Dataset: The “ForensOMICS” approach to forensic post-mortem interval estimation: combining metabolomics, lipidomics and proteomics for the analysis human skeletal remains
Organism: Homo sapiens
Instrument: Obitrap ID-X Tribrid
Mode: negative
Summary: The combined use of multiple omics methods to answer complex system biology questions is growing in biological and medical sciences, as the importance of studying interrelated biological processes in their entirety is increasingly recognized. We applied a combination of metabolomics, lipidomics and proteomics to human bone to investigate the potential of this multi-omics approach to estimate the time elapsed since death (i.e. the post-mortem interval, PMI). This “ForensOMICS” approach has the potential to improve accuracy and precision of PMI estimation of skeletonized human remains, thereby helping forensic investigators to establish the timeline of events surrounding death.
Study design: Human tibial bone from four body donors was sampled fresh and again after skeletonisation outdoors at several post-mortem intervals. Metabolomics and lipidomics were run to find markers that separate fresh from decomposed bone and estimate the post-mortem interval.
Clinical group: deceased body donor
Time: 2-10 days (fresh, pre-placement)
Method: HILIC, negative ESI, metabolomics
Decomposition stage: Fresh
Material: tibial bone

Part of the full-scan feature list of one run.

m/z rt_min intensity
717.529 6.53 1.7e5
933.663 6.53 8.6e4
844.528 6.53 7.0e4
633.507 6.53 6.3e4
760.555 6.53 5.2e4
684.338 6.53 4.3e4
877.597 6.53 4.0e4
950.697 6.53 3.7e4
1149.890 6.54 4.0e4
1067.714 6.54 3.5e4
848.591 6.54 3.3e4
880.614 6.54 3.2e4
1051.721 6.55 4.9e4
727.533 6.55 4.1e4
738.558 6.55 3.9e4
671.499 6.56 4.4e4
842.568 6.56 4.0e4
748.504 6.56 3.8e4
753.511 6.56 3.6e4
545.492 6.56 3.5e4
813.588 6.56 3.1e4
725.519 6.57 7.0e4
852.574 6.57 4.7e4
452.311 6.57 4.5e4
885.647 6.57 3.5e4
577.445 6.58 1.6e5
909.553 6.58 4.1e4
1052.724 6.58 3.3e4
724.607 6.58 3.2e4
831.632 6.59 1.7e5
971.696 6.59 1.1e5
864.654 6.59 1.1e5
841.566 6.59 8.9e4
737.555 6.59 6.4e4
755.560 6.59 4.3e4
1047.728 6.59 3.9e4
903.615 6.60 7.0e4
412.121 6.60 3.7e4
1038.750 6.60 3.5e4
747.427 6.60 3.4e4
912.621 6.60 3.3e4
709.551 6.61 1.3e5
623.450 6.61 8.9e4
633.341 6.61 5.6e4
1016.721 6.61 5.1e4
816.603 6.61 4.0e4
1026.748 6.63 1.3e5
775.531 6.63 8.0e4
889.675 6.63 4.3e4
793.581 6.63 3.4e4
670.488 6.63 3.2e4
753.548 6.64 1.7e5
959.679 6.64 1.0e5
1015.719 6.64 6.7e4
806.582 6.64 4.3e4
1037.745 6.64 4.2e4
491.248 6.64 3.9e4
878.643 6.64 3.9e4
843.516 6.64 3.4e4
442.892 6.64 3.3e4
890.674 6.65 6.6e4
650.866 6.65 3.5e4
491.315 6.65 3.3e4
751.533 6.65 6.5e4
749.557 6.65 6.3e4
439.282 6.65 5.5e4
1077.738 6.65 4.3e4
929.629 6.65 3.6e4
793.490 6.65 3.2e4
773.516 6.66 6.3e4
837.605 6.66 5.7e4
923.676 6.66 4.8e4
1065.701 6.66 4.0e4
779.529 6.67 3.9e4
767.601 6.68 1.6e5
877.551 6.68 3.8e4
805.578 6.69 8.8e4
928.676 6.69 3.4e4
1036.731 6.69 3.3e4
829.617 6.70 1.1e5
792.529 6.70 4.4e4
1006.519 6.70 4.0e4
779.564 6.71 1.5e5
821.612 6.71 1.5e5
801.546 6.71 9.6e4
938.531 6.71 8.9e4
811.624 6.71 5.5e4
736.569 6.71 3.3e4
1125.890 6.71 3.3e4
517.298 6.72 4.5e4
899.631 6.72 3.7e4
932.514 6.72 3.3e4
864.623 6.73 3.8e4
811.589 6.73 3.4e4
877.658 6.74 5.3e4
666.459 6.74 3.3e4
622.464 6.75 1.4e5
593.488 6.75 9.3e4
972.701 6.75 6.2e4
698.583 6.75 4.3e4
508.470 6.75 3.3e4
919.686 6.76 4.1e4
573.473 6.76 4.0e4
644.849 6.76 3.5e4
598.503 6.76 3.2e4
708.612 6.77 7.9e4
847.587 6.77 4.8e4
847.628 6.78 1.2e5
1017.679 6.78 5.5e4
797.398 6.78 3.2e4
812.547 6.79 6.1e4
734.531 6.79 4.2e4
667.513 6.80 5.4e4
584.487 6.80 4.3e4
885.604 6.81 8.7e4
960.682 6.81 6.7e4
689.554 6.81 6.3e4
1061.743 6.81 5.0e4
1033.710 6.81 4.8e4
1076.725 6.81 4.0e4
915.649 6.81 3.9e4
1075.724 6.81 3.6e4
377.243 6.81 3.3e4
637.322 6.81 3.1e4
970.683 6.81 3.1e4
885.553 6.82 1.4e5
739.547 6.82 7.5e4
953.540 6.82 7.2e4
877.639 6.82 6.1e4
879.537 6.82 6.1e4
771.575 6.82 5.5e4
947.522 6.82 4.3e4
1015.510 6.82 3.5e4
869.533 6.82 3.2e4
799.531 6.83 5.4e4
777.548 6.84 4.5e4
1137.889 6.84 3.9e4
690.390 6.84 3.6e4
1021.526 6.84 3.5e4
777.586 6.85 1.3e5
941.591 6.85 7.7e4
880.657 6.85 4.3e4
653.461 6.85 3.8e4
370.158 6.85 3.4e4
944.686 6.85 3.2e4
619.503 6.86 1.2e5
915.690 6.86 6.9e4
606.322 6.86 6.1e4
911.620 6.86 5.8e4
863.564 6.86 4.0e4
797.610 6.86 3.8e4
601.376 6.86 3.4e4
648.480 6.87 1.5e5
905.669 6.87 8.1e4
903.613 6.87 6.8e4
827.565 6.87 5.1e4
737.556 6.87 3.3e4
864.659 6.88 1.7e5
853.635 6.88 7.8e4
599.327 6.88 4.9e4
1035.727 6.88 4.4e4
899.622 6.89 1.2e5
757.559 6.89 6.5e4
867.615 6.89 6.0e4
969.687 6.89 5.2e4
919.600 6.89 4.3e4
563.429 6.90 7.3e4
844.413 6.90 4.0e4
949.733 6.91 4.6e4
1049.706 6.91 3.9e4
491.315 6.91 3.2e4
985.694 6.92 1.4e5
764.540 6.92 7.6e4
943.684 6.92 5.0e4
907.684 6.93 5.4e4
727.387 6.93 4.8e4
983.680 6.93 4.4e4
839.620 6.93 4.3e4
852.624 6.94 1.0e5
890.672 6.94 6.1e4
639.445 6.94 5.4e4
683.311 6.94 5.2e4
1015.220 6.94 4.8e4
929.630 6.94 4.4e4
854.640 6.94 4.3e4
731.330 6.94 4.2e4
655.361 6.94 4.0e4
832.562 6.94 3.8e4
608.319 6.94 3.5e4
1042.239 6.95 4.4e4
726.385 6.96 8.0e4
766.587 6.96 6.8e4
891.535 6.96 4.5e4
859.586 6.96 3.9e4
733.438 6.96 3.9e4
442.892 6.96 3.8e4
903.654 6.96 3.6e4
851.621 6.97 1.7e5
897.553 6.97 9.0e4
826.609 6.97 8.9e4
